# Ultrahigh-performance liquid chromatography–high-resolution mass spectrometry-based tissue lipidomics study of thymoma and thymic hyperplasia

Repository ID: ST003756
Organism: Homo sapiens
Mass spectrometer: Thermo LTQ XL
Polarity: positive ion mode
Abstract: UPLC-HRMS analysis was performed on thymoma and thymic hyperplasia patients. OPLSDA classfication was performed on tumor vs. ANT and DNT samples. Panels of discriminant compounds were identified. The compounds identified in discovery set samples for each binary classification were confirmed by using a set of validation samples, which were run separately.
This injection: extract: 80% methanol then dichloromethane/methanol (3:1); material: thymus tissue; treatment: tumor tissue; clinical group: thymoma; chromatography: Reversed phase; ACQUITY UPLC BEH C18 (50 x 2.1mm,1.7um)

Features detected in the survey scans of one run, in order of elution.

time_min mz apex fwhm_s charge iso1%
7.74 784.267 1.6e4 10 - -
7.74 429.153 1.5e4 23 - -
7.76 784.428 2.4e4 12 3 101
7.76 792.604 1.9e4 11 - -
7.76 785.414 1.4e4 16 - -
7.76 575.471 1.1e4 15 1 41
7.77 774.543 5.5e4 17 1 53
7.77 784.715 3.4e4 16 - -
7.77 810.474 1.8e4 13 - -
7.77 784.327 1.7e4 16 2 115
7.77 749.614 1.6e4 12 - -
7.77 785.348 1.1e4 6 - -
7.79 762.528 5.6e4 33 - -
7.79 768.566 3.7e4 9 - -
7.79 811.570 3.7e4 9 - -
7.79 778.537 3.3e4 10 1 41
7.79 797.605 2.3e4 8 - -
7.79 202.652 2.2e4 16 - -
7.79 784.890 1.4e4 4 - -
7.79 601.487 1.2e4 8 - -
7.80 850.629 1.2e4 15 1 45
7.82 832.579 2.0e4 12 - -
7.83 810.528 3.1e4 13 1 48
7.83 810.659 2.8e4 14 1 63
7.83 810.686 2.5e4 14 1 41
7.83 810.712 2.4e4 11 1 48
7.83 810.494 2.3e4 10 - -
7.85 683.542 5.7e4 14 1 19
7.85 810.486 1.9e4 13 1 52
7.85 812.579 1.4e4 14 - -
7.85 784.417 1.4e4 6 - -
7.85 810.438 1.2e4 9 3 76
7.86 810.638 5.5e4 7 1 49
7.86 196.847 2.9e4 5 - -
7.86 840.561 2.8e4 17 1 30
7.86 784.682 2.1e4 4 - -
7.86 601.495 1.2e4 13 - -
7.88 810.565 8.7e4 10 - -
7.88 763.530 2.2e4 28 1 41
7.88 810.737 1.4e4 11 - -
7.88 811.684 1.2e4 13 - -
7.89 682.539 1.2e5 15 - -
7.89 774.601 9.4e4 12 1 50
7.89 589.548 1.3e4 36 - -
7.91 196.850 2.5e4 10 - -
7.92 810.572 5.4e4 7 - -
7.92 716.556 3.1e4 15 1 38
7.94 562.529 5.6e4 28 1 46
7.94 861.616 4.8e4 14 - -
7.94 638.213 4.0e4 8 1 39
7.94 614.175 3.8e4 12 1 28
7.94 196.854 3.0e4 5 - -
7.94 784.557 2.9e4 8 - -
7.94 710.570 1.4e4 11 1 61
7.94 817.573 1.2e4 15 - -
7.96 613.193 1.2e4 7 - -
7.97 610.200 1.7e4 12 - -
7.99 816.570 2.6e4 10 - -
7.99 607.586 2.2e4 22 1 41
7.99 171.149 2.1e4 5 - -
8.00 768.538 2.9e4 16 - -
8.00 768.528 2.8e4 11 - -
8.00 807.634 1.6e4 16 - -
8.00 610.207 1.5e4 11 - -
8.00 769.649 1.5e4 15 - -
8.02 812.628 1.6e4 7 - -
8.02 610.165 1.1e4 6 - -
8.03 769.569 4.8e4 10 1 24
8.03 839.621 2.6e4 16 - -
8.03 790.568 1.5e4 12 1 59
8.05 794.941 1.1e4 8 - -
8.06 769.625 3.5e4 6 - -
8.06 795.567 3.2e4 14 - -
8.06 768.657 2.6e4 15 1 43
8.06 768.513 2.1e4 7 1 56
8.06 192.150 1.7e4 15 - -
8.06 768.676 1.5e4 8 1 63
8.06 768.718 1.1e4 8 1 39
8.08 768.644 2.8e4 14 - -
8.08 768.505 1.9e4 11 1 46
8.08 768.482 1.3e4 8 - -
8.08 795.541 1.3e4 5 - -
8.09 795.636 3.5e4 16 1 22
8.09 768.521 2.4e4 14 1 54
8.09 816.585 1.8e4 13 1 41
8.09 768.495 1.6e4 13 - -
8.09 794.929 1.4e4 11 - -
8.09 768.694 1.4e4 9 1 50
8.11 198.654 1.9e4 15 - -
8.12 792.573 6.5e4 11 1 49
8.12 768.634 4.8e4 14 1 50
8.12 794.557 3.6e4 17 1 46
8.12 794.548 2.9e4 11 1 57
8.12 818.565 2.6e4 13 1 52
8.12 632.522 1.8e4 21 1 54
8.12 769.543 1.5e4 15 - -
8.14 103.111 1.9e4 17 - -
8.14 198.737 1.5e4 9 - -
8.15 568.564 3.0e4 11 1 36
8.15 794.536 2.7e4 13 1 54
